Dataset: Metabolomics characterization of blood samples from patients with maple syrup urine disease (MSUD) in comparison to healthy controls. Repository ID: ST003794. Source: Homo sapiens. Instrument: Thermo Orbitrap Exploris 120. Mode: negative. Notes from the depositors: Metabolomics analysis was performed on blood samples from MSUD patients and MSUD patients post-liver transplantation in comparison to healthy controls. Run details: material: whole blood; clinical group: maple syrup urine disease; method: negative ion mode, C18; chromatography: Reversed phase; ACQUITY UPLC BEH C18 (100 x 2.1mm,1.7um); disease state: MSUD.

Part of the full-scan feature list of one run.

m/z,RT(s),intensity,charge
112.9856,29,2.1e6,-
312.9266,29,2.1e6,-
410.9036,29,1.8e6,-
387.0262,29,1.7e6,-
394.9297,29,1.6e6,-
209.0043,29,1.5e6,-
296.9526,29,1.3e6,-
164.0115,29,1.2e6,-
74.0247,29,1.2e6,-
464.9633,29,1.1e6,-
396.8879,29,1.0e6,-
298.9109,29,9.8e5,-
386.8591,29,9.2e5,-
120.9278,29,8.7e5,-
380.9140,29,8.4e5,-
314.9240,29,8.4e5,-
141.0169,29,5.1e7,1
156.9909,29,3.8e7,1
127.0013,29,1.8e7,1
313.0529,29,1.6e7,1
142.9752,29,1.2e7,1
351.0084,29,8.3e6,1
336.9711,29,6.0e6,1
320.9971,29,5.4e6,1
418.9742,29,4.2e6,-
434.9481,29,4.1e6,-
238.9940,29,3.9e6,-
223.0200,29,3.8e6,-
352.9449,29,3.7e6,1
335.0353,29,3.1e6,1
448.9859,29,2.8e6,1
322.9554,29,2.7e6,-
404.9585,29,2.4e6,1
433.0116,29,2.4e6,1
306.9815,29,2.3e6,-
420.9325,29,2.1e6,-
88.0404,29,1.9e6,-
516.9513,29,1.9e6,-
338.9292,29,1.7e6,-
254.9679,29,1.7e6,-
450.9221,29,1.7e6,-
128.9596,29,1.6e6,-
532.9253,29,1.5e6,-
388.9845,29,1.5e6,-
328.9006,29,1.5e6,-
530.9889,29,1.4e6,-
170.0435,29,1.4e6,-
224.9783,29,1.3e6,-
546.9633,29,1.3e6,-
502.9357,29,1.1e6,-
426.8776,29,1.1e6,-
434.9698,29,1.0e6,-
492.9068,29,9.5e5,-
508.8806,29,9.0e5,-
518.9095,29,8.8e5,-
436.9063,29,8.7e5,-
283.0286,29,8.5e5,-
412.9011,29,8.5e5,-
436.9460,29,8.4e5,-
614.9284,29,8.2e5,-
171.0275,30,1.1e7,1
145.0619,30,4.6e6,1
187.0014,30,4.0e6,-
217.0120,30,2.2e6,-
227.0650,30,1.9e6,-
200.0541,30,1.7e6,-
299.0025,30,1.0e6,-
243.0389,30,9.9e5,-
172.9858,30,9.7e5,-
216.0280,30,9.0e5,-
146.9831,30,8.5e5,-
162.9570,30,8.1e5,-
305.0688,30,1.8e7,1
201.0380,30,4.1e6,-
118.0510,30,4.0e6,-
687.0565,30,3.7e6,1
305.5707,30,3.2e6,-
709.0385,30,2.6e6,1
725.0124,30,2.0e6,1
324.0468,30,1.8e6,2
316.0597,30,1.6e6,-
306.0667,30,1.5e6,2
343.0246,30,1.1e6,-
693.0646,30,1.0e6,-
89.0244,30,4.5e7,1
215.0328,30,2.7e7,1
269.0878,30,2.4e7,1
179.0561,30,2.3e7,1
611.1447,30,1.0e7,1
649.1008,30,7.9e6,1
119.0350,30,4.1e6,1
633.1269,30,3.3e6,1
671.0831,30,3.3e6,1
161.0455,30,3.0e6,1
113.0244,30,3.0e6,-
239.0772,30,2.7e6,-
101.0244,30,2.4e6,-
298.1144,30,2.2e6,-
225.0616,30,2.1e6,-
143.0350,30,1.6e6,-
149.0456,30,1.1e6,-
131.0350,30,9.0e5,-
337.0544,30,8.6e5,-
325.1254,30,8.4e5,-
87.0087,30,3.4e6,-
181.0718,30,3.4e6,-
343.9948,30,3.0e6,-
174.0884,30,1.1e6,-
71.0138,31,3.6e6,-
267.0722,31,1.1e7,1
308.0988,31,2.6e6,-
199.0224,31,1.6e6,-
169.0119,31,9.9e5,-
362.0507,31,4.6e6,1
145.9630,31,2.6e6,-
347.0397,31,5.8e7,1
384.9957,31,9.8e6,1
154.0622,31,6.4e6,1
128.0353,31,5.9e6,-
369.0217,31,4.0e6,-
420.9725,31,1.7e6,-
482.9729,31,1.3e6,-
466.9989,31,1.1e6,-
458.9284,31,9.9e5,-
442.9544,31,9.4e5,-
404.9985,31,8.6e5,-
306.0765,32,6.0e7,1
167.0210,32,3.7e7,1
344.0324,32,9.9e6,1
328.0586,32,5.0e6,1
88.0404,32,4.1e6,-
426.0223,32,4.0e6,1
290.0882,32,3.7e6,1
377.0857,32,3.1e6,-
130.0622,32,2.8e6,-
103.0401,32,1.8e6,-
134.8947,32,1.6e6,-
341.1090,32,1.3e6,-
417.9651,32,9.7e5,-
379.0827,32,9.2e5,-
346.0557,32,2.1e7,1
199.0379,32,6.9e6,-
256.0594,32,5.5e6,1
444.0329,32,2.0e6,-
158.9391,32,1.7e6,-
223.0823,32,1.6e6,-
558.0645,32,1.3e6,-
419.9884,32,1.3e6,-
185.0222,32,1.1e6,-
258.0750,32,1.1e6,-
428.0590,32,9.5e5,1
130.0510,32,9.5e5,-
401.9911,32,8.7e5,-
201.0255,32,3.6e6,-
197.0316,32,1.4e6,-
187.0099,32,1.2e6,-
92.9280,33,2.2e6,-
112.0517,33,1.5e6,-
198.0747,33,9.2e5,-
310.1145,33,7.8e5,-
243.0623,33,9.8e5,1
116.0717,33,7.0e6,1
296.1352,33,1.5e6,1
214.0487,33,1.3e6,1
112.9856,33,8.9e5,-
141.0169,33,2.4e7,-
135.0312,33,6.3e6,1
142.9752,33,6.1e6,-
96.9696,33,2.6e6,-
180.0666,33,2.2e6,1
102.9568,33,8.1e5,-
89.0244,34,1.2e7,1
132.9464,34,2.7e6,-
336.9711,34,9.5e5,1
223.0200,34,9.2e5,-
338.9887,34,7.9e5,-
351.0080,34,7.8e5,-
269.0878,34,7.7e6,-
108.9020,34,2.7e6,-
118.9308,34,9.3e5,-
238.9940,34,8.9e5,-
141.0169,34,2.4e7,-
117.0557,34,6.6e6,1
297.1192,34,3.3e6,1
116.9725,34,3.1e6,1
92.9280,34,2.6e6,-
94.9251,34,1.7e6,-
264.9520,34,9.8e5,-
96.9696,35,2.9e6,-
100.9336,35,1.2e6,-
130.9442,35,9.9e5,-
124.0074,35,9.4e5,-
270.0912,35,7.9e5,1
130.0873,35,4.2e6,-
348.0009,35,2.6e6,1
110.8990,35,1.8e6,-
267.0723,35,1.4e6,-
195.0510,35,1.2e6,-
215.0328,35,1.5e7,-
87.0088,35,2.9e6,-
385.9568,35,9.7e5,1
127.0013,35,7.1e6,-
158.9890,36,1.4e6,-
89.0244,36,8.8e6,-
130.0874,36,6.0e6,-
228.0644,36,1.3e6,-
212.0904,36,1.0e6,1
89.0244,37,7.7e6,-
116.9286,37,8.4e5,-
127.0013,38,5.6e6,-
130.0873,39,7.4e6,-
145.9630,39,2.5e6,-
80.9168,39,7.9e5,-
126.9647,39,7.8e5,-
180.0666,39,1.5e6,1
116.9286,40,1.9e6,-
116.9286,40,2.6e6,-
134.8948,40,1.4e6,-
100.9336,40,9.2e5,-
130.0874,41,7.3e6,1
117.0557,41,5.4e6,-
160.9355,41,1.7e6,-
190.0544,41,1.0e6,1
134.8947,41,2.0e6,-
116.9286,41,3.8e6,-
234.9758,42,3.9e6,-
177.9682,42,9.2e5,-
116.9285,43,4.2e6,-
235.9736,43,5.5e6,1
80.9168,44,7.8e5,-
234.9758,44,4.4e6,-
177.9682,44,1.1e6,-
216.8538,45,9.0e5,-
234.9758,46,4.2e6,-
221.9580,47,8.9e5,-
145.9631,47,2.4e6,-
235.9736,48,5.9e6,-
116.9285,48,3.4e6,-
160.9355,51,1.1e6,-
145.9631,51,2.4e6,-
145.9631,53,2.5e6,-
235.9736,54,6.0e6,-
234.9758,54,4.3e6,-
177.9682,54,1.2e6,-
116.9285,55,3.4e6,-
145.9631,55,2.5e6,-
235.9736,56,5.9e6,-
158.9391,56,8.3e5,-
235.9736,57,6.0e6,-
145.9631,57,2.5e6,-
177.9682,57,1.2e6,-
234.9758,58,4.4e6,-
221.9580,58,9.9e5,-
130.0874,58,9.0e5,-
116.9285,59,3.3e6,-
116.9286,60,3.2e6,-
145.9630,61,2.5e6,-
234.9758,61,4.3e6,-
145.9630,62,2.4e6,-
116.9285,62,3.2e6,-
130.0874,62,8.2e5,-
126.9647,63,7.8e5,-
116.9286,64,3.2e6,-
235.9736,64,5.9e6,-
234.9758,64,4.3e6,-
234.9758,65,4.5e6,1
177.9682,65,1.2e6,-
235.9736,65,6.0e6,-
145.9630,65,2.5e6,-
160.9355,66,7.8e5,-
221.9580,68,1.0e6,-
116.9286,69,2.9e6,-
234.9758,71,4.5e6,-
116.9285,71,2.9e6,-
145.9630,72,2.5e6,-
177.9682,73,1.2e6,-
221.9580,73,9.9e5,-
234.9758,73,4.3e6,1
116.9285,75,2.9e6,-
145.9630,75,2.5e6,-
177.9682,75,1.2e6,-
236.9713,76,1.8e6,-
235.9736,77,6.3e6,-
116.9286,77,2.9e6,-
177.9682,77,1.2e6,-
145.9630,77,2.4e6,-
177.9682,78,1.2e6,-
116.9285,78,2.7e6,-
116.9286,79,2.7e6,-
145.9630,79,2.5e6,-
116.9285,82,2.8e6,-
177.9682,82,1.2e6,-
116.9286,83,2.7e6,-
126.9647,83,7.8e5,-
145.9630,84,2.5e6,-
235.9736,84,6.2e6,-
145.9630,85,2.4e6,-
145.9630,87,2.5e6,-
159.9392,87,8.0e5,-
116.9286,88,2.3e6,-
145.9630,89,2.5e6,-
234.9758,91,4.7e6,-
235.9736,92,6.3e6,-
145.9630,92,2.6e6,-
159.9392,92,2.1e6,-
177.9682,92,1.3e6,-
221.9580,92,1.1e6,1
235.9736,92,6.1e6,-
100.9336,92,9.8e5,-
159.9392,93,2.2e6,-
161.9356,93,1.1e6,-
202.0788,95,2.5e6,-
100.9336,95,1.6e6,-
158.9392,95,1.4e6,1
159.9392,95,2.9e6,-
116.9285,95,2.0e6,-
100.9336,95,1.7e6,-
129.0557,96,2.8e6,-
158.9393,96,1.4e6,1
164.0717,96,1.0e7,1
204.9812,97,2.2e6,1
145.9630,97,2.6e6,-
359.1249,97,1.7e6,1
129.0557,98,9.4e6,1
203.0825,98,4.2e6,-
234.9758,98,3.0e6,-
129.0557,98,9.6e6,1
203.0825,98,7.9e6,1
263.1038,98,8.0e5,1
116.9285,99,1.7e6,-
495.1510,99,1.7e6,1
179.0574,99,2.4e6,1
213.0339,99,8.0e5,1
160.9355,99,1.1e7,-
172.9914,100,6.4e6,1
100.9336,100,2.7e6,-
158.9392,100,1.5e6,1
130.9442,101,3.1e6,-
294.0555,101,1.6e6,1
218.9969,101,9.5e5,1
200.8589,101,8.1e5,-
116.9285,101,1.7e6,-
203.9462,101,1.1e6,-
160.9355,102,1.3e7,-
159.9392,102,3.4e6,1
178.0510,102,1.1e6,-
171.1027,102,9.4e5,1
168.9894,103,1.2e6,1
203.0020,103,1.1e6,1
145.9630,104,2.5e6,-
187.0070,104,2.5e7,1
460.1761,104,1.5e6,1
100.9336,105,4.6e6,-
130.9442,105,4.0e6,-
208.0615,105,1.1e6,1
204.9424,107,2.8e6,-
242.1762,108,1.3e6,1
159.9392,108,3.1e6,-
144.0455,108,1.2e6,1
313.1195,108,1.2e6,1
311.6659,108,8.3e5,2
169.0659,109,2.2e6,1
170.0737,109,8.5e6,1
185.0972,109,3.5e6,1
203.9461,109,1.4e6,-
116.9285,110,1.4e6,-
230.8694,110,1.2e6,-
200.8589,110,2.6e6,-
329.2335,110,1.0e6,1
116.9285,111,1.4e6,-
244.9082,111,8.8e5,1
100.9336,112,7.8e6,-
162.0561,112,9.7e5,1
158.9391,113,2.6e6,-
100.9337,113,7.2e6,-
115.9207,114,1.1e6,-
170.0737,114,9.7e5,-
293.1759,114,8.1e5,1
104.0208,114,8.6e5,-
230.8694,115,2.1e6,-
161.9136,115,7.9e5,-
285.2072,115,8.8e6,1
100.9336,115,8.5e6,-
130.9442,115,7.6e6,1
192.0666,116,1.1e6,1
161.9136,116,1.0e6,-
248.0800,117,4.7e6,2
497.1675,117,2.3e6,1
174.9511,117,2.0e6,-
201.8590,117,1.1e6,1
239.0597,117,8.9e5,1
131.9443,118,9.4e5,-
200.8589,118,4.7e6,-
161.9136,118,1.0e6,-
230.8694,118,2.5e6,-
134.8947,118,9.1e5,-
311.2229,119,2.1e6,1
510.9535,119,1.9e6,1
131.9445,119,8.0e5,-
130.9442,120,8.1e6,-
